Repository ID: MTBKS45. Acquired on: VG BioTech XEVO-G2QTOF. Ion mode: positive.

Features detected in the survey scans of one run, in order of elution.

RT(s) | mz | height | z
253 | 141.959 | 4.8e2 | -
253 | 350.008 | 4.6e2 | -
253 | 353.164 | 3.0e2 | -
253 | 436.030 | 5.5e2 | -
254 | 698.197 | 6.4e2 | -
254 | 355.126 | 3.1e2 | -
254 | 395.007 | 4.2e2 | -
254 | 386.148 | 3.8e2 | -
254 | 517.146 | 2.8e2 | -
254 | 209.155 | 5.1e2 | -
254 | 229.973 | 4.8e2 | -
254 | 736.089 | 3.1e2 | -
254 | 1417.227 | 2.8e2 | -
254 | 546.128 | 3.2e2 | -
254 | 331.115 | 6.1e2 | -
254 | 513.109 | 4.4e2 | -
254 | 527.108 | 4.3e2 | -
254 | 209.042 | 2.9e2 | -
254 | 130.049 | 2.8e2 | -
255 | 363.067 | 5.7e2 | -
255 | 737.091 | 3.3e2 | -
255 | 350.012 | 3.9e2 | -
255 | 700.138 | 3.1e2 | -
255 | 436.022 | 3.1e2 | -
255 | 372.126 | 2.8e2 | -
255 | 342.088 | 5.9e2 | 1
255 | 380.043 | 5.6e2 | -
255 | 381.039 | 4.9e2 | -
255 | 231.064 | 4.1e2 | -
255 | 503.116 | 2.8e2 | -
255 | 527.103 | 6.0e2 | -
255 | 355.067 | 4.5e2 | -
255 | 633.109 | 3.8e2 | 1
255 | 373.081 | 3.6e2 | -
255 | 663.118 | 3.2e2 | 1
255 | 1019.223 | 2.8e2 | -
255 | 547.138 | 2.8e2 | -
255 | 681.160 | 6.8e2 | -
255 | 324.078 | 6.2e2 | -
255 | 386.142 | 5.9e2 | -
255 | 736.095 | 3.7e2 | -
255 | 339.068 | 5.4e2 | -
255 | 987.199 | 4.8e2 | -
255 | 436.036 | 4.6e2 | -
255 | 703.150 | 4.4e2 | -
255 | 513.104 | 6.3e2 | -
255 | 736.081 | 4.0e2 | -
256 | 391.066 | 5.7e2 | -
256 | 226.083 | 5.2e2 | -
256 | 1074.157 | 5.1e2 | -
256 | 734.081 | 3.9e2 | -
256 | 110.022 | 2.9e2 | -
256 | 545.128 | 6.5e2 | -
256 | 147.044 | 5.5e2 | -
256 | 392.037 | 3.5e2 | -
256 | 633.104 | 3.4e2 | -
256 | 531.117 | 3.2e2 | -
256 | 392.043 | 5.7e2 | -
256 | 703.134 | 3.2e2 | -
256 | 391.063 | 5.3e2 | -
256 | 470.189 | 4.9e2 | -
256 | 386.144 | 4.0e2 | -
256 | 324.078 | 2.9e2 | -
256 | 179.070 | 4.1e2 | -
256 | 326.057 | 3.4e2 | -
257 | 393.991 | 3.1e2 | -
257 | 464.216 | 4.9e2 | -
257 | 561.158 | 3.2e2 | -
257 | 384.113 | 2.9e2 | -
257 | 513.094 | 5.9e2 | -
257 | 649.133 | 5.4e2 | 1
257 | 441.136 | 4.2e2 | -
257 | 350.006 | 5.1e2 | -
257 | 186.956 | 4.5e2 | -
257 | 450.201 | 3.1e2 | -
257 | 112.018 | 2.9e2 | -
257 | 455.190 | 3.6e2 | -
257 | 545.139 | 3.1e2 | -
258 | 573.270 | 4.3e2 | 1
258 | 339.073 | 4.8e2 | -
258 | 275.056 | 2.8e2 | -
258 | 207.140 | 3.7e2 | -
258 | 226.083 | 3.2e2 | -
258 | 381.043 | 4.2e2 | -
258 | 207.138 | 4.0e2 | -
258 | 229.975 | 5.7e2 | -
258 | 372.130 | 5.1e2 | -
258 | 518.134 | 3.3e2 | -
258 | 457.111 | 3.2e2 | -
259 | 342.083 | 2.7e2 | -
259 | 239.090 | 3.2e2 | -
259 | 359.114 | 5.0e2 | -
259 | 176.050 | 3.2e2 | -
259 | 545.129 | 3.4e2 | -
259 | 436.020 | 3.0e2 | -
259 | 719.122 | 6.1e2 | 1
259 | 679.145 | 5.2e2 | -
259 | 703.147 | 2.8e2 | -
259 | 347.095 | 3.8e2 | -
259 | 470.182 | 3.3e2 | -
259 | 326.061 | 3.4e2 | -
259 | 182.985 | 3.3e2 | -
260 | 395.005 | 5.4e2 | -
260 | 649.133 | 4.9e2 | -
260 | 354.171 | 3.7e2 | -
260 | 545.137 | 3.0e2 | -
260 | 175.120 | 2.8e2 | -
260 | 513.100 | 4.9e2 | -
260 | 209.044 | 3.6e2 | -
260 | 226.085 | 3.0e2 | -
260 | 395.015 | 2.8e2 | -
260 | 518.139 | 2.8e2 | -
260 | 518.145 | 3.0e2 | -
260 | 176.046 | 4.4e2 | -
260 | 163.039 | 2.9e2 | -
260 | 679.153 | 6.3e2 | -
261 | 734.075 | 3.5e2 | -
261 | 359.126 | 2.9e2 | -
261 | 383.116 | 6.4e2 | -
261 | 175.124 | 2.9e2 | -
261 | 513.108 | 3.1e2 | -
261 | 559.199 | 3.1e2 | -
261 | 517.123 | 4.5e2 | -
262 | 158.004 | 3.1e2 | -
262 | 435.017 | 4.0e2 | -
262 | 207.140 | 3.7e2 | -
262 | 545.131 | 3.1e2 | -
262 | 325.057 | 6.6e2 | -
262 | 517.131 | 5.8e2 | -
262 | 112.018 | 4.9e2 | -
262 | 679.160 | 4.1e2 | -
262 | 199.988 | 2.8e2 | -
262 | 305.153 | 2.9e2 | -
263 | 339.073 | 4.9e2 | -
263 | 141.959 | 3.3e2 | -
263 | 679.155 | 3.0e2 | -
263 | 325.056 | 4.6e2 | -
264 | 175.042 | 3.6e2 | -
264 | 331.116 | 2.9e2 | -
264 | 517.139 | 4.1e2 | -
264 | 207.141 | 2.7e2 | -
264 | 154.990 | 3.3e2 | -
264 | 199.985 | 2.7e2 | -
265 | 182.985 | 3.4e2 | -
265 | 225.078 | 3.7e2 | -
265 | 175.039 | 3.0e2 | -
265 | 383.110 | 2.9e2 | -
265 | 114.037 | 6.8e2 | -
265 | 159.964 | 2.9e2 | -
265 | 517.131 | 4.2e2 | -
266 | 339.070 | 4.0e2 | -
266 | 175.042 | 2.8e2 | -
266 | 325.057 | 3.5e2 | -
266 | 158.003 | 5.3e2 | -
266 | 339.067 | 3.3e2 | -
266 | 191.142 | 3.6e2 | -
267 | 113.964 | 2.8e2 | -
267 | 112.017 | 3.9e2 | -
267 | 217.110 | 6.8e2 | -
267 | 191.147 | 5.9e2 | -
267 | 128.951 | 3.8e2 | -
267 | 127.040 | 3.1e2 | -
267 | 559.203 | 6.1e2 | -
267 | 517.136 | 4.3e2 | -
267 | 541.194 | 3.8e2 | -
268 | 133.103 | 4.6e2 | -
268 | 171.994 | 3.9e2 | -
268 | 576.224 | 3.2e2 | -
268 | 182.083 | 4.7e2 | -
268 | 112.020 | 3.8e2 | -
268 | 209.156 | 5.1e2 | -
268 | 648.137 | 4.4e2 | -
269 | 343.122 | 2.9e2 | -
269 | 340.083 | 3.0e2 | 1
269 | 112.021 | 3.5e2 | -
269 | 191.139 | 5.4e2 | -
269 | 141.962 | 3.4e2 | -
270 | 648.128 | 5.1e2 | -
271 | 182.984 | 3.6e2 | -
271 | 169.977 | 2.8e2 | -
271 | 209.154 | 5.3e2 | -
271 | 112.020 | 3.8e2 | -
271 | 199.988 | 2.9e2 | -
271 | 231.049 | 2.8e2 | -
272 | 472.161 | 3.8e2 | -
272 | 179.107 | 2.9e2 | -
272 | 127.039 | 2.9e2 | -
272 | 161.096 | 3.3e2 | -
272 | 154.990 | 3.3e2 | -
272 | 161.098 | 3.1e2 | -
272 | 186.955 | 6.0e2 | -
272 | 182.985 | 5.5e2 | -
273 | 176.111 | 6.3e2 | -
273 | 517.135 | 3.2e2 | -
273 | 158.002 | 4.5e2 | -
273 | 169.973 | 3.1e2 | -
274 | 425.155 | 3.8e2 | -
274 | 648.123 | 3.7e2 | -
274 | 169.977 | 2.9e2 | -
274 | 425.160 | 2.9e2 | -
